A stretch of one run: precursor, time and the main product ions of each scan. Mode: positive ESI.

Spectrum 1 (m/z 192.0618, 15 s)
80.9480=6.6
82.9450=88.6
90.9766=3.6
100.0243=9.0
110.0086=11.3
128.0192=100.0
129.0202=15.1
146.0298=16.2
147.0309=3.4
150.0136=3.4
151.0354=12.5
173.0295=4.9

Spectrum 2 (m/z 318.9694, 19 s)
80.9480=69.6
118.0861=4.7
138.9065=19.9
203.0525=100.0
204.0560=8.5

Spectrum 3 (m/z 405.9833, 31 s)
75.0306=4.1
108.9523=4.6
119.8613=4.6
120.0805=25.0
142.9385=100.0
153.9150=6.6
166.0865=39.5
178.8546=4.9
188.0678=8.0
320.2575=5.4

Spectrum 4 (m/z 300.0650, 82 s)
57.9036=5.6
147.1727=5.6
190.9488=5.4
192.0329=24.6
194.0184=8.0
210.0436=54.2
218.0127=7.7
236.0231=95.8
245.0276=44.2
254.0339=100.0
259.0387=7.8
289.9298=5.9

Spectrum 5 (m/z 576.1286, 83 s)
105.0335=35.1
180.0653=18.8
192.0332=38.7
210.0437=59.0
228.0546=9.4
236.0229=75.2
254.0334=91.7
255.0362=9.2
327.1018=33.3
353.0793=10.3
397.0704=100.0
398.0740=19.9
415.0816=29.3
438.0980=12.9

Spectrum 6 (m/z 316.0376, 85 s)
105.0335=83.2
118.0649=7.2
134.0605=9.0
150.9847=4.6
208.0055=49.8
209.9840=50.0
221.9847=19.7
227.9957=29.9
229.0048=4.1
231.0214=100.0
232.0239=17.1
233.0014=6.6
239.9936=5.1
272.0490=6.4

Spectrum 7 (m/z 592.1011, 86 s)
105.0335=17.1
118.0650=36.3
208.0052=16.2
265.7011=3.3
310.0399=11.1
325.0630=100.0
326.0667=20.1
328.0498=18.9
329.0576=3.9
340.0501=16.2
341.0558=10.4
343.0733=14.4
412.0367=3.6
413.0428=7.0

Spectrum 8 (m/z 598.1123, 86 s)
50.0169=5.0
224.0259=5.9
240.0024=9.6
251.0822=7.7
258.0046=72.6
276.0140=25.4
393.0768=8.7
419.0530=100.0
420.0550=26.0
441.5426=8.8

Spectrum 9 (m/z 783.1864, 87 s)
202.0470=19.6
224.0294=100.0
425.0685=39.3
467.6984=5.5
779.5134=5.9

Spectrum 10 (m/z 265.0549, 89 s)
91.9843=3.3
105.0335=14.1
198.0501=59.9
199.0548=4.1
221.0673=14.2
224.0294=100.0
225.0325=5.9
235.9059=3.4
242.0410=6.2

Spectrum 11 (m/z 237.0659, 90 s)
83.0605=3.7
113.9863=11.9
115.0545=3.2
131.9965=17.6
133.0649=4.6
150.0073=100.0
155.0127=5.0
168.0179=37.9
173.0232=65.1
191.0338=21.3
195.0870=6.8
196.0392=5.5
222.0572=3.2

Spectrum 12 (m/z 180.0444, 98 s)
56.9653=41.2
97.9915=31.9
98.9842=13.6
105.0335=100.0
106.0370=10.7
113.9634=6.0
116.0018=14.7
139.0176=3.1
139.9821=8.0
140.0683=17.5
140.0819=6.4

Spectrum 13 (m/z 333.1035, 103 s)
51.0143=4.5
87.9771=7.9
201.0863=7.0
206.0484=8.7
244.0919=7.0
250.0385=13.3
268.0494=13.3
278.7413=5.7
287.0972=100.0
288.1001=13.3

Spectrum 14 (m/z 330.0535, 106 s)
91.0545=13.0
149.0047=9.9
161.1009=6.6
164.9988=8.5
180.9945=14.8
208.2314=7.5
215.7899=7.0
222.0218=15.3
245.0364=100.0
246.0400=8.6
286.0610=9.3

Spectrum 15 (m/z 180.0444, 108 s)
56.9652=75.6
97.9914=47.7
98.9842=21.3
105.0335=100.0
106.0372=3.9
113.9638=8.0
116.0018=22.3
116.9657=3.1
128.9506=7.3
139.0180=6.3
139.9820=9.0
140.0680=42.4

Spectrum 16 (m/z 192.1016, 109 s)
59.0496=2.6
80.9454=1.5
103.8997=1.3
116.9663=6.0
122.0189=1.8
128.0188=16.6
139.9821=17.3
140.9814=2.2
146.0300=2.1
150.0140=6.6
151.0371=6.4
167.9771=21.3
168.9780=1.8
192.1017=100.0

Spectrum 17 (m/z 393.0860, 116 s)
70.0973=4.9
86.8685=5.6
149.0240=8.5
228.9915=11.5
247.0012=34.8
285.0534=10.5
308.0682=12.7
311.0319=14.2
329.0428=40.1
347.0540=30.6
352.0594=100.0
353.0642=25.2

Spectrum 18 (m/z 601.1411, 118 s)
124.0867=4.5
156.0115=5.7
184.0396=3.6
204.0434=29.1
279.0906=100.0
323.0546=98.5
324.0565=15.7
446.0888=3.1

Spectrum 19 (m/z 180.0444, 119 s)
56.9653=99.5
97.9914=64.4
98.9843=26.9
105.0336=100.0
106.0367=5.8
113.9639=5.1
116.0020=39.2
116.9654=3.7
120.0524=4.4
128.9507=5.8
139.0177=11.7
139.9819=18.2
140.0682=40.1
169.9773=3.3

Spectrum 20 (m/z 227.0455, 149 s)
84.9598=77.5
90.9768=19.8
98.9862=21.2
105.9346=17.6
125.9862=17.5
128.9505=47.9
144.9918=48.1
146.9615=21.8
163.0025=100.0
163.9402=88.1
169.9771=18.4
181.9509=40.7
186.0184=59.1
186.9561=72.9

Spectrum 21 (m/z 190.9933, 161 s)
73.0649=7.1
116.9661=26.6
119.0174=13.1
128.0189=77.5
132.0035=8.2
139.9821=66.9
142.0332=9.5
146.0295=7.9
150.0145=63.8
151.0357=53.6
167.9772=100.0
169.0202=7.6
173.0299=32.3
190.9929=47.7

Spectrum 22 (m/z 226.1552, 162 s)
84.9599=75.5
90.9769=21.5
98.9868=16.6
101.9861=11.0
113.9638=9.4
116.9972=11.0
125.9863=20.2
143.9969=20.7
144.9922=50.9
156.0769=100.0
161.9700=16.7
163.0028=86.8
167.0127=9.8
186.0187=53.2

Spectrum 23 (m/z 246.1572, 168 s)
124.0870=9.6
163.0026=3.3
178.1204=19.3
205.1313=100.0
206.1347=13.9
246.1580=3.5

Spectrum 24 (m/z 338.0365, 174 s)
83.0604=3.7
90.9764=3.3
91.0543=23.6
169.0062=12.2
298.0478=100.0

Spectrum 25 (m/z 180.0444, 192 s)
56.9653=100.0
74.0967=5.0
97.9914=64.2
98.9841=40.4
105.0335=29.4
113.9635=5.8
116.0020=21.3
116.9718=7.1
120.0151=5.9
128.9509=5.1
139.0181=20.5
139.9879=5.9
140.0682=38.6

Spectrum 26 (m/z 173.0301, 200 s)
86.0965=11.9
89.0128=16.6
90.9767=100.0
98.0182=17.3
101.0184=3.5
112.0288=30.1
121.0340=37.2
122.0190=7.2
132.0036=5.6
132.1020=4.8
145.0352=3.8
150.0141=14.5
173.0301=9.2

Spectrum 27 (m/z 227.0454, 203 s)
55.9349=19.6
84.9599=57.5
125.9863=17.5
128.9508=47.1
143.9966=14.8
144.9921=45.2
146.9614=18.8
163.0026=78.6
163.9402=69.7
169.9772=23.2
181.9509=44.1
186.0186=72.7
186.9561=100.0
204.9664=16.5

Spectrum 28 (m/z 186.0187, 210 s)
51.9292=5.0
64.0161=67.1
84.9598=28.7
88.0217=6.6
103.0500=8.2
104.0454=100.0
117.0381=6.2
121.9660=59.7
144.9822=55.1
146.0592=11.5

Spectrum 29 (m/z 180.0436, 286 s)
56.9653=55.5
97.9914=32.2
98.9616=3.9
98.9842=78.2
105.0335=60.0
106.0369=7.1
116.0019=10.6
116.9719=54.6
120.0149=8.3
120.0448=3.2
139.0180=15.9
139.9879=100.0
140.0106=3.3
140.0683=3.8

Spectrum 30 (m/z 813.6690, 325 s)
86.0965=11.0
104.1070=3.1
124.9997=5.3
184.0733=100.0
185.0769=12.3
186.0778=4.9

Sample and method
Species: Rattus norvegicus
Acquired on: Q Exactive
Preparation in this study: Thermo Q Exactive, C18 reversed-phase UHPLC, positive polarity LC-MS/MS, 5 uL injection.
Method: C18 RP-UHPLC, Q Exactive, positive mode
Material: plasma
